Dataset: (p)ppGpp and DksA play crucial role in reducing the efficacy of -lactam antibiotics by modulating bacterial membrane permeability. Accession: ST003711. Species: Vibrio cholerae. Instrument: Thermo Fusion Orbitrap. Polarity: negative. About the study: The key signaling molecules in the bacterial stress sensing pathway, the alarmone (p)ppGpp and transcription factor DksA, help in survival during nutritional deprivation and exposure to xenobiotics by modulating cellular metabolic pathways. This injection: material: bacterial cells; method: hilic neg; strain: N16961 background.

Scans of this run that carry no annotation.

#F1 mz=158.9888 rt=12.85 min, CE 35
{"mass_to_charge": [61.0176, 59.0135],
 "h": [5, 100]}

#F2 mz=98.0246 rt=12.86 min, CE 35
{"mass_to_charge": [91.1766, 89.4485, 76.0898, 75.8555, 74.3005, 73.3406, 72.5204, 71.4731, 68.1600, 62.5060, 52.5042],
 "h": [94, 90, 97, 89, 84, 84, 94, 83, 100, 100, 88]}

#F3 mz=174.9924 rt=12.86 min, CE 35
{"mass_to_charge": [144.8650, 140.2096, 80.6576, 72.5202, 68.5286, 66.0454, 59.0135],
 "h": [21, 24, 24, 22, 22, 21, 100]}

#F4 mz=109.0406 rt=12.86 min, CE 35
{"mass_to_charge": [109.0405, 97.8505, 93.8317, 89.9541, 72.4885, 66.1152, 62.8488, 60.9309, 53.7169, 51.1365],
 "h": [100, 88, 79, 75, 76, 73, 78, 76, 69, 69]}

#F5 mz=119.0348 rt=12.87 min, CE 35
{"mass_to_charge": [59.0135],
 "h": [100]}

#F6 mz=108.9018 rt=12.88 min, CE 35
{"mass_to_charge": [103.0309, 86.2186, 77.3299, 71.5362, 69.3921, 66.9655, 66.0387, 65.6152, 53.1113],
 "h": [78, 87, 96, 88, 100, 96, 85, 100, 91]}

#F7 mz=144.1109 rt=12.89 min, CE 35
{"mass_to_charge": [144.1103, 107.1865, 74.5223, 61.9879, 60.8153, 60.0168, 53.3510, 53.2637],
 "h": [86, 50, 59, 100, 56, 60, 52, 52]}

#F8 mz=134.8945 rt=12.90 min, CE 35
{"mass_to_charge": [134.8942, 108.0121, 107.0359, 59.0134, 58.9589, 57.8972],
 "h": [100, 30, 30, 95, 27, 26]}

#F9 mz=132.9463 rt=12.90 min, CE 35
{"mass_to_charge": [89.2567, 87.2003, 82.6016, 81.3064, 72.2154, 71.0133, 66.6653, 59.0135],
 "h": [16, 19, 17, 16, 16, 16, 16, 100]}

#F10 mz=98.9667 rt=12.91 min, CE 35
{"mass_to_charge": [86.7908, 86.7332, 82.2718, 78.6918, 77.1897, 66.6621, 63.9349, 63.4400, 60.9928, 59.0133],
 "h": [16, 19, 19, 20, 19, 18, 19, 18, 100, 27]}

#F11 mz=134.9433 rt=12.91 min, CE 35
{"mass_to_charge": [99.9252, 59.0134],
 "h": [53, 100]}

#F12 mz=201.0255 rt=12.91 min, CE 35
{"mass_to_charge": [136.1412, 86.0667, 78.8749, 70.9404, 59.0134],
 "h": [16, 14, 14, 14, 100]}

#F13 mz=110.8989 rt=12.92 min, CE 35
{"mass_to_charge": [89.8981, 85.0032, 51.9790],
 "h": [95, 100, 88]}

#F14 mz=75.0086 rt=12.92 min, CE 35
{"mass_to_charge": [75.0083, 72.3532],
 "h": [100, 73]}

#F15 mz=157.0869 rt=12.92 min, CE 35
{"mass_to_charge": [59.0135],
 "h": [100]}

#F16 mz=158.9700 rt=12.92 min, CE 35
{"mass_to_charge": [61.0177, 60.0167, 59.0135],
 "h": [5, 3, 100]}

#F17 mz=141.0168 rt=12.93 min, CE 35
{"mass_to_charge": [59.0135],
 "h": [100]}

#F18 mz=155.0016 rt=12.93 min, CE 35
{"mass_to_charge": [76.9697, 59.0135],
 "h": [3, 100]}

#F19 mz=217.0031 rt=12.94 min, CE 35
{"mass_to_charge": [217.0034, 174.9919, 77.0657, 68.0081, 59.0135],
 "h": [9, 25, 7, 7, 100]}

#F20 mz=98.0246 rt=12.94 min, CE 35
{"mass_to_charge": [88.4166, 75.5786, 64.8738, 60.9926, 50.7345, 50.7152],
 "h": [85, 86, 81, 100, 76, 78]}

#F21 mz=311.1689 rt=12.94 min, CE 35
{"mass_to_charge": [311.1687, 183.1535, 183.0114, 133.9829, 109.9512, 104.9342, 91.9401, 59.0133],
 "h": [100, 15, 52, 13, 18, 13, 12, 44]}

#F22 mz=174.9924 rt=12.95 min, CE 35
{"mass_to_charge": [156.0414, 127.8332, 112.8876, 93.8978, 79.9258, 69.0353, 59.0134, 53.0702],
 "h": [29, 23, 23, 26, 26, 24, 100, 29]}

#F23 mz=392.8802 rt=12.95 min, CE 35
{"mass_to_charge": [376.3044, 194.1712, 156.9906, 59.0134],
 "h": [25, 22, 31, 100]}

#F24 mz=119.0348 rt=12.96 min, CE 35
{"mass_to_charge": [59.0135],
 "h": [100]}

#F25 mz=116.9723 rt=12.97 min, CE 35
{"mass_to_charge": [99.9253, 73.0291, 59.0134, 57.8992, 50.0103],
 "h": [99, 100, 86, 56, 49]}

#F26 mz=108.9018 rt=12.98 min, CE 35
{"mass_to_charge": [105.6069, 102.3916, 78.8371, 70.1934, 70.1095, 65.7022, 60.3785, 59.3895, 53.2635],
 "h": [93, 100, 96, 86, 87, 93, 90, 95, 85]}

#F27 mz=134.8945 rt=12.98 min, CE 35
{"mass_to_charge": [134.8938, 106.9212, 80.9134, 59.0134],
 "h": [100, 32, 30, 53]}

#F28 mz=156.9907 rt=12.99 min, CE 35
{"mass_to_charge": [59.0135],
 "h": [100]}

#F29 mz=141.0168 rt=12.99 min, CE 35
{"mass_to_charge": [59.0135],
 "h": [100]}

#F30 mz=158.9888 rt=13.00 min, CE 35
{"mass_to_charge": [61.0176, 60.0167, 59.0135],
 "h": [4, 2, 100]}

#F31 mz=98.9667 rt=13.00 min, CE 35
{"mass_to_charge": [65.9643, 65.0937, 60.9926, 59.0134],
 "h": [23, 24, 100, 37]}

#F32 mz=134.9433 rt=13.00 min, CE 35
{"mass_to_charge": [127.0739, 99.9254, 98.1324, 59.0134, 57.0519],
 "h": [36, 50, 36, 100, 32]}

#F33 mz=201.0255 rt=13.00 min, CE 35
{"mass_to_charge": [181.8409, 141.9699, 81.1051, 71.9307, 59.0135],
 "h": [14, 13, 15, 13, 100]}

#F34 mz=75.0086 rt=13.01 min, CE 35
{"mass_to_charge": [75.0084, 63.8852, 62.5718, 51.1997, 51.1165, 50.1372],
 "h": [100, 48, 54, 48, 45, 46]}

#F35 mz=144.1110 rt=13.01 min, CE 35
{"mass_to_charge": [135.5148, 103.5537, 93.1190, 91.1365, 89.2137, 86.8149, 85.5131, 71.1968, 62.9536, 62.3308, 62.1225, 61.9880, 56.3178, 56.1564, 52.2819],
 "h": [56, 51, 54, 58, 49, 62, 65, 57, 47, 62, 52, 100, 52, 55, 54]}

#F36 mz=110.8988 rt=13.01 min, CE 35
{"mass_to_charge": [66.7776, 59.3804, 59.2482, 58.1188, 57.8811, 57.3817, 51.2428],
 "h": [86, 84, 100, 92, 83, 79, 77]}

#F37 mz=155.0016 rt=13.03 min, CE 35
{"mass_to_charge": [76.9695, 59.0135],
 "h": [2, 100]}

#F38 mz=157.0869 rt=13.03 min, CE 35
{"mass_to_charge": [59.0135],
 "h": [100]}

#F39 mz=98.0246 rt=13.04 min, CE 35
{"mass_to_charge": [89.5374, 81.1700, 71.7521, 69.5023, 56.1339],
 "h": [90, 91, 100, 99, 97]}

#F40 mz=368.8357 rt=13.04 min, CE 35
{"mass_to_charge": [259.0317, 258.1855, 197.9570, 181.2332, 174.0974, 140.0494, 132.9459, 116.9717, 94.0133],
 "h": [73, 73, 81, 68, 63, 79, 93, 100, 63]}

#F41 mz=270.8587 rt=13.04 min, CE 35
{"mass_to_charge": [204.7717, 130.0165, 125.0179, 102.9938, 76.1069, 59.0134, 53.0722],
 "h": [59, 58, 67, 62, 57, 100, 66]}

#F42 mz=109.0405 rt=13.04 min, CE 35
{"mass_to_charge": [109.0404, 76.1292, 65.7883, 62.2244, 62.1778, 59.4133, 52.4695, 50.4603],
 "h": [93, 96, 84, 96, 100, 91, 92, 81]}

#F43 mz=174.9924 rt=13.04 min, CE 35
{"mass_to_charge": [157.8234, 122.2480, 114.5164, 93.7818, 89.7620, 84.6561, 64.2676, 59.0135, 57.0172, 53.4588, 53.2979],
 "h": [19, 21, 22, 17, 18, 19, 19, 100, 18, 19, 25]}

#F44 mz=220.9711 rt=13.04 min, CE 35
{"mass_to_charge": [166.9834, 149.9905, 149.1930, 75.0504, 59.0133],
 "h": [55, 53, 30, 32, 100]}

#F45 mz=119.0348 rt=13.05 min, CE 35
{"mass_to_charge": [59.0135],
 "h": [100]}

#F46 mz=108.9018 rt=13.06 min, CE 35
{"mass_to_charge": [81.4949, 76.2696, 63.0889, 59.0346],
 "h": [100, 96, 96, 91]}

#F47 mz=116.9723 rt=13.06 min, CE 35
{"mass_to_charge": [99.9253, 75.0082, 73.0292, 59.0134],
 "h": [46, 54, 48, 100]}

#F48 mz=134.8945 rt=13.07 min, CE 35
{"mass_to_charge": [134.8941, 99.9251, 76.0126, 59.0133],
 "h": [100, 32, 34, 86]}

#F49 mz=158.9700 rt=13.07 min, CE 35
{"mass_to_charge": [61.0176, 60.9927, 60.0167, 59.0135],
 "h": [4, 3, 5, 100]}

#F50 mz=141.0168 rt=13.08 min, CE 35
{"mass_to_charge": [59.0135],
 "h": [100]}

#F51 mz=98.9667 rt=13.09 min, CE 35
{"mass_to_charge": [94.0304, 85.9769, 60.9926, 60.8914, 59.0134],
 "h": [25, 23, 100, 23, 44]}

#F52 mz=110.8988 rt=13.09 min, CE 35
{"mass_to_charge": [103.5530, 84.8832, 82.6255, 79.9150, 78.7836, 60.5514, 60.5354, 55.3635, 50.3354],
 "h": [90, 86, 100, 85, 94, 84, 85, 86, 81]}

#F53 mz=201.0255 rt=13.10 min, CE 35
{"mass_to_charge": [201.0244, 139.9535, 96.0997, 94.9584, 83.9572, 61.9226, 59.0135],
 "h": [16, 18, 13, 19, 15, 14, 100]}

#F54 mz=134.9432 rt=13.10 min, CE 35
{"mass_to_charge": [104.8999, 99.9253, 76.0561, 69.0882, 59.0134],
 "h": [50, 100, 49, 43, 46]}

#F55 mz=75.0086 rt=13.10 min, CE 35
{"mass_to_charge": [75.0083, 67.5648, 66.0411, 63.8321, 63.2736, 52.4135, 51.7042],
 "h": [100, 68, 71, 82, 64, 75, 72]}

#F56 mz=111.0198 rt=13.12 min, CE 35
{"mass_to_charge": [111.0194, 100.8406, 90.4779, 88.2894, 80.9774, 75.8335, 73.7390, 64.7304, 61.6323, 57.8306, 52.9056],
 "h": [100, 51, 52, 58, 60, 46, 47, 49, 48, 45, 51]}

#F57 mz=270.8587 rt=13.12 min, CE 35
{"mass_to_charge": [202.8808, 131.9357, 71.8774, 63.0859, 59.0134, 55.0759],
 "h": [59, 47, 48, 50, 100, 51]}

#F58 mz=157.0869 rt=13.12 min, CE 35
{"mass_to_charge": [59.0135],
 "h": [100]}

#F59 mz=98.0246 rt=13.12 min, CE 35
{"mass_to_charge": [70.0724, 62.0754, 60.9927, 53.9683],
 "h": [69, 94, 100, 77]}

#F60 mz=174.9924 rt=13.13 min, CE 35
{"mass_to_charge": [152.7698, 115.3359, 107.4185, 75.2325, 73.6696, 73.4813, 69.2368, 69.2047, 59.0135, 53.3673, 51.3247],
 "h": [15, 14, 14, 13, 12, 14, 14, 13, 100, 15, 13]}
